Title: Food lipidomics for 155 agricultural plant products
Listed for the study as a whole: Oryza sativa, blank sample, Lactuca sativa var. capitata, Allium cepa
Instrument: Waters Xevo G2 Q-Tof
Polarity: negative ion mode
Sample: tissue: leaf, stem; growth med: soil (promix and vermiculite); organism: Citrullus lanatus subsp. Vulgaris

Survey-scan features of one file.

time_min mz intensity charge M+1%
8.79 299.198 5.7e2 - -
8.79 754.433 3.8e2 - -
8.79 219.848 3.7e2 - -
8.79 180.860 2.7e2 - -
8.79 107.028 2.3e2 - -
8.80 320.714 5.1e2 - -
8.80 485.281 2.2e2 - -
8.80 130.038 2.0e2 - -
8.80 123.057 2.5e2 - -
8.81 110.036 2.4e2 - -
8.81 670.459 4.2e2 - -
8.81 187.939 3.3e2 - -
8.81 946.788 2.2e2 - -
8.81 159.979 2.0e2 - -
8.82 299.205 6.1e2 - -
8.82 695.465 4.9e2 - -
8.83 937.546 6.0e2 - -
8.83 696.477 4.3e2 - -
8.83 199.808 3.0e2 - -
8.83 946.773 6.2e2 1 71
8.83 951.508 2.4e2 - -
8.83 122.035 1.9e2 - -
8.84 692.439 3.5e2 - -
8.84 377.274 2.7e2 - -
8.85 672.472 2.1e2 - -
8.85 120.058 2.1e2 - -
8.85 110.036 2.0e2 - -
8.85 938.520 4.0e2 - -
8.85 670.451 3.8e2 - -
8.85 255.825 3.4e2 - -
8.85 694.453 2.7e2 - -
8.85 754.423 2.6e2 - -
8.86 164.837 2.2e2 - -
8.86 322.711 4.6e2 - -
8.87 1049.863 2.7e2 - -
8.87 299.202 5.0e2 - -
8.87 691.433 3.6e2 - -
8.87 146.964 3.2e2 - -
8.87 257.821 3.1e2 - -
8.87 259.813 2.8e2 - -
8.87 182.839 2.2e2 - -
8.87 697.489 2.8e2 - -
8.88 122.036 3.8e2 - -
8.88 157.933 2.0e2 - -
8.88 187.943 2.9e2 - -
8.88 240.870 2.3e2 - -
8.88 139.006 2.1e2 - -
8.89 697.476 4.8e2 - -
8.89 692.448 2.9e2 - -
8.89 754.440 2.4e2 - -
8.90 219.841 2.5e2 - -
8.90 693.452 7.0e2 - -
8.90 672.467 3.2e2 - -
8.90 148.052 2.4e2 - -
8.90 101.932 2.3e2 - -
8.90 954.515 2.2e2 - -
8.90 320.722 2.1e2 - -
8.90 951.524 2.9e2 - -
8.90 255.824 2.2e2 - -
8.91 951.513 2.9e2 - -
8.91 159.976 3.4e2 - -
8.91 106.044 3.3e2 - -
8.92 134.035 2.9e2 - -
8.92 221.843 2.4e2 - -
8.92 146.964 2.1e2 - -
8.92 695.465 5.0e2 - -
8.92 199.803 5.8e2 - -
8.93 144.880 5.3e2 - -
8.93 732.455 2.8e2 - -
8.93 697.478 4.1e2 - -
8.94 146.967 4.2e2 - -
8.94 939.538 3.3e2 1 36
8.94 756.447 5.5e2 - -
8.94 138.020 2.1e2 - -
8.95 319.232 3.2e2 - -
8.95 123.054 2.3e2 - -
8.95 142.885 3.6e2 - -
8.95 320.719 3.5e2 - -
8.96 299.203 5.0e2 - -
8.96 134.895 3.4e2 - -
8.96 756.439 3.2e2 - -
8.96 694.445 2.6e2 - -
8.96 591.618 2.5e2 - -
8.96 199.807 4.7e2 - -
8.96 243.955 2.7e2 - -
8.97 299.198 5.0e2 - -
8.97 134.034 2.4e2 - -
8.98 195.807 6.1e2 - -
8.98 693.452 5.6e2 - -
8.98 322.718 3.8e2 - -
8.98 951.532 2.3e2 1 69
8.99 670.454 4.6e2 - -
8.99 951.510 2.8e2 - -
8.99 130.042 2.4e2 - -
9.00 937.537 4.2e2 - -
9.00 219.841 5.4e2 - -
9.00 672.470 2.6e2 - -
9.00 146.882 2.7e2 - -
9.01 670.465 4.3e2 - -
9.01 697.484 3.2e2 - -
9.01 131.035 2.3e2 - -
9.01 286.753 2.3e2 - -
9.02 693.460 5.2e2 - -
9.02 696.470 2.4e2 - -
9.02 110.043 2.0e2 - -
9.02 221.845 2.4e2 - -
9.02 122.036 2.0e2 - -
9.03 732.442 3.4e2 - -
9.03 195.813 6.6e2 - -
9.03 159.978 2.3e2 - -
9.04 146.963 3.4e2 - -
9.04 124.055 2.5e2 - -
9.04 672.473 3.8e2 - -
9.04 261.893 2.1e2 - -
9.05 691.430 4.1e2 - -
9.05 199.804 4.2e2 - -
9.05 952.519 3.0e2 - -
9.05 150.066 2.0e2 - -
9.05 142.884 2.0e2 - -
9.06 181.937 2.5e2 - -
9.07 697.479 2.8e2 - -
9.07 671.469 7.6e2 - -
9.07 299.206 4.4e2 - -
9.07 106.040 3.5e2 - -
9.07 138.018 2.2e2 - -
9.08 691.440 7.0e2 - -
9.08 938.541 5.7e2 1 70
9.08 819.525 4.5e2 - -
9.08 219.839 3.4e2 - -
9.08 122.032 2.8e2 - -
9.08 182.841 2.5e2 - -
9.08 937.546 5.5e2 - -
9.08 953.526 4.2e2 - -
9.08 124.050 2.4e2 - -
9.09 243.899 2.3e2 - -
9.09 320.710 4.1e2 - -
9.10 123.056 4.4e2 - -
9.10 255.822 2.5e2 - -
9.10 219.845 4.9e2 - -
9.10 322.716 4.0e2 - -
9.10 231.937 1.9e2 - -
9.10 695.468 5.2e2 - -
9.10 146.967 3.8e2 - -
9.10 231.932 3.4e2 - -
9.10 322.709 2.1e2 - -
9.11 937.537 5.1e2 - -
9.11 952.514 2.9e2 - -
9.11 221.841 3.3e2 - -
9.11 101.937 2.4e2 - -
9.12 106.036 3.7e2 - -
9.12 692.441 3.0e2 - -
9.12 159.972 5.7e2 - -
9.13 197.807 7.0e2 - -
9.13 951.514 3.8e2 - -
9.13 130.041 2.6e2 - -
9.13 605.626 2.0e2 - -
9.14 219.843 5.0e2 - -
9.15 322.715 3.9e2 - -
9.15 101.930 2.2e2 - -
9.15 120.053 3.6e2 - -
9.15 734.452 2.9e2 - -
9.15 691.429 4.1e2 - -
9.16 694.454 4.8e2 - -
9.16 148.052 3.3e2 - -
9.16 732.434 2.4e2 - -
9.16 124.051 2.2e2 - -
9.17 125.034 3.0e2 - -
9.17 672.471 2.1e2 - -
9.17 144.881 3.6e2 - -
9.17 697.481 2.2e2 - -
9.18 102.934 2.8e2 - -
9.18 121.044 2.5e2 - -
9.19 146.964 4.4e2 - -
9.19 697.493 2.2e2 - -
9.20 219.850 4.3e2 - -
9.20 257.819 2.4e2 - -
9.21 134.034 2.0e2 - -
9.22 691.438 5.7e2 - -
9.22 159.975 3.8e2 - -
9.22 756.438 2.9e2 - -
9.22 671.466 6.9e2 - -
9.22 121.039 2.9e2 - -
9.22 673.468 1.9e2 - -
9.23 180.838 6.8e2 - -
9.23 320.715 3.3e2 - -
9.24 754.431 2.9e2 - -
9.24 106.040 2.7e2 - -
9.25 937.539 3.6e2 - -
9.25 671.474 5.3e2 - -
9.25 139.007 2.6e2 - -
9.26 691.443 4.3e2 - -
9.26 756.451 3.0e2 - -
9.26 107.023 2.0e2 - -
9.27 672.461 3.8e2 - -
9.27 195.812 5.5e2 - -
9.28 976.811 4.5e2 - -
9.29 146.964 3.6e2 - -
9.29 672.472 3.2e2 - -
9.29 130.044 2.1e2 - -
9.29 691.429 4.4e2 - -
9.29 221.843 2.4e2 - -
9.30 952.509 2.5e2 - -
9.30 121.036 2.1e2 - -
9.30 693.450 5.5e2 - -
9.30 670.456 5.0e2 - -
9.30 106.041 2.6e2 - -
9.30 187.942 2.1e2 - -
9.31 697.479 2.6e2 - -
9.32 255.821 2.3e2 - -
9.32 219.846 4.0e2 - -
9.32 320.714 3.4e2 - -
9.33 696.472 2.9e2 - -
9.33 756.452 2.6e2 - -
9.33 106.038 2.6e2 - -
9.33 937.534 5.6e2 1 66
9.34 144.880 3.7e2 - -
9.34 146.969 5.2e2 - -
9.34 300.204 2.8e2 - -
9.34 315.202 2.7e2 - -
9.34 953.514 2.7e2 - -
9.34 694.458 2.4e2 - -
9.35 754.453 2.4e2 - -
9.35 159.976 3.1e2 - -
9.36 697.488 4.9e2 - -
9.36 142.884 3.6e2 - -
9.36 134.036 3.7e2 - -
9.36 952.534 3.2e2 - -
9.37 146.966 4.1e2 - -
9.37 319.225 2.5e2 - -
9.37 951.523 2.5e2 - -
9.37 255.823 2.4e2 - -
9.37 136.050 2.1e2 - -
9.37 219.844 3.8e2 - -
9.37 148.050 3.4e2 - -
9.37 320.721 2.7e2 - -
9.38 671.473 5.5e2 - -
9.38 695.469 5.4e2 - -
9.38 976.834 3.3e2 - -
9.38 121.038 3.4e2 - -
9.39 142.884 5.2e2 - -
9.39 300.210 2.5e2 - -
9.39 201.960 2.4e2 - -
9.39 137.038 2.0e2 - -
9.40 951.512 3.8e2 1 82
9.40 257.822 2.2e2 - -
9.40 124.048 2.2e2 - -
9.40 619.645 4.2e2 - -
9.40 144.879 4.0e2 - -
9.40 182.837 2.5e2 - -
9.40 136.047 2.0e2 - -
9.40 620.640 3.5e2 - -
9.40 187.939 2.5e2 - -
9.41 694.453 3.0e2 - -
9.41 732.429 2.2e2 - -
9.41 619.643 4.9e2 1 60
9.42 124.051 2.9e2 - -
9.42 754.431 2.0e2 - -
9.43 320.712 5.4e2 - -
9.43 697.481 3.8e2 - -
9.43 293.182 3.3e2 - -
9.43 695.458 4.7e2 - -
9.43 219.848 3.6e2 - -
9.43 221.842 2.8e2 - -
9.44 106.041 4.5e2 - -
9.44 939.529 2.2e2 - -
9.45 670.458 4.8e2 - -
9.45 756.461 4.6e2 - -
9.45 694.462 2.4e2 - -
9.45 324.719 2.3e2 - -
9.45 157.931 2.7e2 - -
9.46 320.718 3.9e2 - -
9.46 952.509 2.5e2 - -
9.46 938.538 4.2e2 - -
9.46 130.040 2.3e2 - -
9.47 693.451 5.7e2 - -
9.47 142.882 3.8e2 - -
9.47 124.054 2.4e2 - -
9.47 148.051 2.0e2 - -
9.47 107.028 2.3e2 - -
9.48 136.051 2.0e2 - -
9.48 671.467 6.9e2 - -
9.49 221.843 3.7e2 - -
9.49 219.843 3.4e2 - -
9.49 288.755 2.2e2 - -
9.49 180.860 1.9e2 - -
9.50 691.437 6.4e2 - -
9.50 322.713 4.9e2 - -
9.50 162.891 2.3e2 - -
9.50 696.470 2.4e2 - -
9.50 174.859 2.0e2 - -
9.50 669.456 7.7e2 - -
9.50 134.036 2.2e2 - -
9.51 299.201 7.6e2 - -
9.51 937.551 5.9e2 - -
9.51 693.461 5.6e2 - -
9.51 255.823 2.9e2 - -
9.51 144.881 4.3e2 - -
9.51 136.047 2.6e2 - -
9.52 937.521 7.5e2 - -
9.52 199.808 4.6e2 - -
9.52 953.513 3.4e2 - -
9.53 754.438 3.2e2 - -
9.53 756.447 2.8e2 - -
9.54 694.449 3.6e2 - -
9.54 672.467 2.3e2 - -
9.54 159.979 2.2e2 - -
9.55 693.455 5.5e2 - -
9.56 101.932 2.2e2 - -
9.56 124.052 2.9e2 - -
9.56 320.721 2.4e2 - -
9.56 119.944 2.0e2 - -
9.57 221.840 2.1e2 - -
9.57 134.037 4.0e2 - -
9.57 243.901 3.1e2 - -
9.57 123.053 2.5e2 - -
9.58 146.965 4.3e2 - -
9.58 322.713 4.2e2 - -
9.58 938.531 2.6e2 - -
9.58 320.711 2.0e2 - -
9.58 106.041 2.4e2 - -
9.59 695.468 5.5e2 - -
9.59 144.874 2.6e2 - -
9.59 754.433 3.7e2 - -
9.59 199.810 2.2e2 - -
9.59 197.811 5.0e2 - -
9.59 697.479 3.9e2 - -
9.60 180.843 5.8e2 - -
9.60 670.450 5.2e2 - -
9.61 162.842 2.1e2 - -
9.61 671.469 7.4e2 - -
9.62 758.450 2.1e2 - -
9.62 691.434 3.4e2 - -
9.62 695.474 3.8e2 - -
9.62 127.051 3.0e2 - -
9.62 673.481 1.9e2 - -
9.63 695.463 5.7e2 - -
9.63 299.203 6.3e2 - -
9.63 144.874 3.3e2 - -
9.64 197.807 7.4e2 - -
9.64 692.434 2.7e2 - -
9.64 144.887 3.4e2 - -
9.64 112.989 2.4e2 - -
9.64 101.935 2.0e2 - -
9.65 697.471 2.2e2 - -
9.66 243.901 3.2e2 - -
9.66 199.808 2.8e2 - -
9.66 159.975 2.6e2 - -
9.66 670.458 5.2e2 - -
9.66 756.439 2.4e2 - -
9.66 106.041 2.0e2 - -
9.67 134.035 2.3e2 - -
9.67 221.840 2.2e2 - -
9.68 121.043 2.1e2 - -
9.68 148.050 4.2e2 - -
9.68 732.434 2.1e2 - -
9.69 136.049 4.8e2 - -
9.69 1002.840 2.2e2 1 101
9.70 199.802 3.1e2 - -
9.70 322.714 2.9e2 - -
9.70 102.933 2.2e2 - -
9.70 951.506 2.9e2 - -
9.71 123.060 2.7e2 - -
9.72 695.474 4.1e2 - -
9.72 672.470 3.0e2 - -
9.72 694.457 2.3e2 - -
9.72 161.888 2.3e2 - -
9.72 299.205 5.0e2 - -
9.72 106.038 4.4e2 - -
9.72 116.928 2.3e2 - -
9.73 671.475 5.4e2 - -
9.73 187.941 2.2e2 - -
9.73 696.473 2.1e2 - -
9.73 125.033 2.2e2 - -
9.74 299.201 6.3e2 - -
9.74 142.883 4.3e2 - -
9.74 110.034 2.7e2 - -
9.75 691.446 4.4e2 - -
9.75 938.540 2.6e2 - -
9.75 134.040 2.1e2 - -
9.75 485.286 2.2e2 - -
9.76 137.036 2.1e2 - -
9.76 937.535 3.5e2 - -
9.76 255.821 2.6e2 - -
9.77 159.978 3.2e2 - -
9.77 199.805 3.2e2 - -
9.77 756.437 2.7e2 - -
9.78 691.437 4.3e2 - -
9.78 1004.867 3.2e2 - -
9.78 243.903 2.2e2 - -
9.78 732.440 2.0e2 - -
9.78 136.051 2.0e2 - -
9.79 320.719 5.0e2 - -
9.79 130.043 1.9e2 - -
9.80 195.810 6.6e2 - -
9.80 124.050 4.3e2 - -
9.81 127.051 2.2e2 - -
9.81 692.437 2.1e2 - -
9.81 106.040 2.8e2 - -
9.81 696.472 2.6e2 - -
9.82 146.965 3.2e2 - -
